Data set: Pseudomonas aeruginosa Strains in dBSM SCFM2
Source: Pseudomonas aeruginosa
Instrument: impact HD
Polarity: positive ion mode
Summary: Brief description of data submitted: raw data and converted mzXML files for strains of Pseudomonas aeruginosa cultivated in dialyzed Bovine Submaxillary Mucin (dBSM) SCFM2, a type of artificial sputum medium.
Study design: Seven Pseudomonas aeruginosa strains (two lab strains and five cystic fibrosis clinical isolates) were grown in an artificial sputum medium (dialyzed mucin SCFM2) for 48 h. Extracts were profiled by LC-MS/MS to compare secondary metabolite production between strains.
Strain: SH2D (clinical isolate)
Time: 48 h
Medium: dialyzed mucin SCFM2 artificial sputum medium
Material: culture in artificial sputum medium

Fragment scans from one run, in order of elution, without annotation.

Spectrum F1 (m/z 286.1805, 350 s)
m/e;int %
97.0998;6
132.0455;6
144.0426;15
159.0704;21
172.0734;5
175.0626;17
184.0733;29
198.0907;59
202.0832;5
240.1365;11
286.1796;100

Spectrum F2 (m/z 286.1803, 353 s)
m/e;int %
116.0496;2
120.0453;4
132.0455;6
134.0595;2
144.0430;6
146.0601;11
155.0763;1
159.0695;22
160.0760;11
170.0593;2
172.0757;20
174.0540;7
175.0629;7
184.0762;32
188.0708;4
198.0918;61
202.0858;3
212.1085;6
226.1230;7
240.1378;7
254.1552;3
286.1805;100

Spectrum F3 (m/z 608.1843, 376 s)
m/e;int %
135.0017;7
260.1636;14
305.0411;5
321.0231;5
331.0103;6
349.0240;100
350.0283;13
403.1574;14
463.1584;5
491.1566;10
504.1823;10
507.1320;15
531.2075;5
564.1899;9
608.1811;47

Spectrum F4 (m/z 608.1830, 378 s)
m/e;int %
94.0642;8
135.0020;6
200.9540;6
260.1652;18
303.0165;10
305.0378;10
321.0312;12
333.0129;5
337.0976;6
349.0249;100
350.0270;17
368.0358;4
403.1599;30
438.1484;4
464.1619;6
491.1615;17
503.1854;24
508.1413;16
562.1774;10
564.1913;8
574.1956;6
608.1827;99

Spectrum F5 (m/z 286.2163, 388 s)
m/e;int %
81.0715;4
159.0680;18
172.0776;17
175.0649;18
186.0914;6
256.0529;3
286.2181;100

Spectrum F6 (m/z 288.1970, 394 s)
m/e;int %
82.9451;2
113.0592;2
136.9320;17
146.0656;2
159.0697;4
175.0638;23
192.9575;10
210.9683;4
288.1971;100

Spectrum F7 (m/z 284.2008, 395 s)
m/e;int %
146.0598;12
159.0690;32
172.0781;29
184.0753;54
284.2029;100

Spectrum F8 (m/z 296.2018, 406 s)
m/e;int %
90.9765;13
145.0509;5
154.0621;6
159.0683;31
172.0765;39
183.0679;21
196.0779;17
198.0956;18
210.0905;39
213.1120;9
296.2023;100

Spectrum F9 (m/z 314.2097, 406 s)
m/e;int %
144.0431;9
159.0672;29
174.0543;17
184.0771;17
198.0937;27
240.1037;5
314.2114;100

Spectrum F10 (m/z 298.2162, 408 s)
m/e;int %
159.0682;27
172.0768;26
184.0739;11
211.0953;4
296.2026;11
298.2171;100

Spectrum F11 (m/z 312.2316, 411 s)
m/e;int %
110.0675;4
149.0202;4
159.0679;35
172.0770;30
186.0929;6
216.1000;3
281.1630;4
312.2330;100

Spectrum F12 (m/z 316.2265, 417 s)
m/e;int %
97.0994;2
108.9636;1
144.0423;4
159.0691;25
162.0567;10
172.0762;15
175.0621;8
186.0910;13
189.0785;3
200.1065;3
214.1215;4
298.2124;2
314.2195;2
316.2284;100

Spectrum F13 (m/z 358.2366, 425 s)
m/e;int %
111.0821;6
123.1172;5
163.0738;7
184.2065;9
225.1909;4
296.2983;6
324.3658;13
358.2359;100

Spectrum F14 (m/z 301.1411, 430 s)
m/e;int %
72.0809;35
148.0776;25
159.0677;100
185.0809;44

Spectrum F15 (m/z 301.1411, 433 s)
m/e;int %
159.0666;100
186.0933;35

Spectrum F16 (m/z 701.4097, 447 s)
m/e;int %
123.0803;5
135.0017;8
226.9509;11
315.1068;24
409.2902;31
503.2462;11
556.3364;6
563.5055;3
701.4026;100

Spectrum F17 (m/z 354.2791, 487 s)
m/e;int %
90.9761;3
120.0489;3
137.1379;2
159.0686;5
172.0743;17
186.0905;2
215.1268;2
354.2802;100

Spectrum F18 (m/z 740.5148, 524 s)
m/e;int %
69.0682;5
83.0870;9
120.9682;41
133.0865;5
164.0097;100
200.9524;7
226.9531;7
343.3505;4
401.8640;5
414.2068;10
575.5049;14
577.5216;39
597.4886;16
599.5009;33
603.5359;10
695.4599;13
697.4849;31
738.5010;20
740.5234;37

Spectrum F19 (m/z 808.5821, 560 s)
m/e;int %
86.0956;22
97.1005;4
146.9804;100
200.9510;4
226.9480;4
265.2536;6
271.9619;3
272.8789;3
349.1892;3
363.9298;3
467.2464;7
603.5308;25
625.5123;61
652.9032;3
715.8571;3
749.5038;52
768.9875;2
799.8495;3
806.5641;3
808.5748;98

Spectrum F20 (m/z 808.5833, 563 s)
m/e;int %
71.0716;2
86.0948;19
97.1054;3
122.0857;4
135.0021;4
146.9797;100
148.9871;2
158.9633;3
200.9488;6
244.9709;3
265.2513;7
404.9054;3
467.2476;8
603.5309;19
625.5108;49
626.5124;20
708.8267;3
749.5002;49
750.5020;27
774.9969;6
786.0988;3
808.5750;98

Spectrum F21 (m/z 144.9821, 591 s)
m/e;int %
62.9286;89
103.9547;100
131.9623;69

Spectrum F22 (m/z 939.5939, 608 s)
m/e;int %
135.0019;2
197.0747;1
226.9533;2
284.9449;1
352.9149;2
385.1840;1
416.1747;1
532.9155;2
598.9437;1
694.3574;2
777.5095;1
808.5516;1
886.1036;1
898.1975;1
913.5543;1
914.9058;1
938.0694;1
939.5928;100

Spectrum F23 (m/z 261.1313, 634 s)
m/e;int %
131.0662;11
146.0564;9
157.0689;12
175.0603;100
188.0706;25

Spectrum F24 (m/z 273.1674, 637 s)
m/e;int %
88.0732;5
124.0872;5
135.0012;5
150.0656;9
175.1273;3
230.1364;9
273.1639;100

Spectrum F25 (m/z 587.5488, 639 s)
m/e;int %
123.0397;3
135.0010;3
159.0437;2
216.9195;2
244.9765;1
315.0063;1
385.1722;1
501.3639;1
521.3709;3
544.7837;1
555.3655;1
584.8666;1
585.4662;4
587.5404;100

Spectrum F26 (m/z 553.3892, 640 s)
m/e;int %
263.2005;7
313.1831;100
314.1869;18
315.1817;5
550.6331;10
551.6347;86
553.3928;57

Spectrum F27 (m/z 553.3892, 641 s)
m/e;int %
263.1999;7
298.3483;2
312.1734;3
313.1822;100
314.1855;17
550.6324;5
551.6343;68
553.3930;55

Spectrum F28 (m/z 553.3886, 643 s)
m/e;int %
263.1989;6
299.3502;2
313.1792;65
314.1836;10
315.1759;3
550.6263;8
551.6287;100
553.3871;33

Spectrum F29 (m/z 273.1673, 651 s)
m/e;int %
100.1112;6
160.0317;6
200.0184;5
254.2484;5
273.1632;100

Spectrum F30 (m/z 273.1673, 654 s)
m/e;int %
100.0763;6
148.0843;9
159.0697;6
202.0388;6
213.1157;8
231.1431;15
256.2589;8
271.3203;5
273.1668;100

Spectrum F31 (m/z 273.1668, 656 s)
m/e;int %
71.0896;7
97.0643;5
107.0915;7
136.0874;5
148.0900;10
175.1041;6
213.1131;5
256.2642;9
273.1675;100

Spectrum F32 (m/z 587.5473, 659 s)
m/e;int %
161.0197;1
193.0872;2
240.9712;1
247.0178;2
254.9941;1
260.9687;1
271.1088;1
300.9507;1
323.1426;2
382.8849;1
441.3162;1
449.7134;1
504.2558;1
519.2671;3
521.3849;3
554.8886;2
585.3113;2
585.5300;5
587.5503;100

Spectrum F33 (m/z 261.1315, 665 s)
m/e;int %
175.0642;94
261.1292;100

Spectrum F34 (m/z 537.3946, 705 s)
m/e;int %
64.9795;2
124.0857;1
133.1024;1
200.9543;13
211.0964;1
226.9524;1
284.2975;1
297.2751;1
369.2095;1
534.6818;1
535.3066;1
537.3964;100

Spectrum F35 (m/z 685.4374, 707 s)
m/e;int %
123.0379;26
200.9517;30
211.0932;26
219.0209;21
273.1705;36
313.1735;29
346.0313;20
366.0567;23
381.1793;26
423.2344;20
537.3799;37
630.3792;24
649.8994;25
669.9140;48
682.7640;26
683.5298;100
683.8835;37

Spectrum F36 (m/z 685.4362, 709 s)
m/e;int %
155.1157;45
226.9514;52
270.9733;75
345.1486;43
396.8967;31
537.3839;36
581.2995;33
662.7715;42
669.9509;35
683.5304;100

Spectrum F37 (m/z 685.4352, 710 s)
m/e;int %
685.4306;100

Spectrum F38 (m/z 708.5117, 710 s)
m/e;int %
383.1353;2
439.2003;13
495.2627;56
551.3243;80
607.3881;92
608.3910;35
663.4491;100
665.4568;10
708.5131;4

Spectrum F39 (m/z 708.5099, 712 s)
m/e;int %
439.1977;12
495.2603;79
551.3222;100
552.3256;34
607.3835;98
608.3870;39
609.3890;8
663.4466;96
664.4488;48
708.5045;6

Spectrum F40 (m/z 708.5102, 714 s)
m/e;int %
200.9522;3
383.1440;2
439.2000;10
495.2627;55
551.3234;81
607.3859;85
609.3921;7
663.4478;100
664.4511;42
708.5079;5

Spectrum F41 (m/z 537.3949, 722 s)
m/e;int %
118.1231;1
135.0009;2
200.9498;13
226.9506;2
252.9734;1
328.6909;2
336.9268;2
369.2076;2
438.7538;1
504.3126;1
535.3337;1
537.3892;100

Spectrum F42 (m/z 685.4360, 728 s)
m/e;int %
148.0994;1
200.9550;2
226.9492;3
254.9798;1
283.1103;1
328.0872;1
345.9374;1
445.4084;1
483.3039;1
582.3862;1
612.5334;1
626.9820;1
640.0504;1
672.6277;1
683.4261;2
683.6884;1
685.4293;100

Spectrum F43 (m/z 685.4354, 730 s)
m/e;int %
95.0471;1
113.1316;1
135.0033;4
158.9644;2
181.0820;1
200.9505;2
216.9403;2
226.9544;3
229.0116;1
303.2240;1
313.1505;1
344.9022;1
362.9215;1
479.0356;1
532.8547;1
577.3401;1
655.0325;2
670.6859;1
683.1165;1
683.4323;1
683.5661;1
685.4311;100

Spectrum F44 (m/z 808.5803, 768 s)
m/e;int %
86.0955;5
137.1333;2
146.9805;98
158.9635;2
200.9552;3
226.9506;5
265.2534;5
266.2520;2
336.9281;2
388.8620;2
404.9199;2
467.2540;5
603.5312;21
625.5126;45
626.5173;17
749.5022;52
808.5770;100
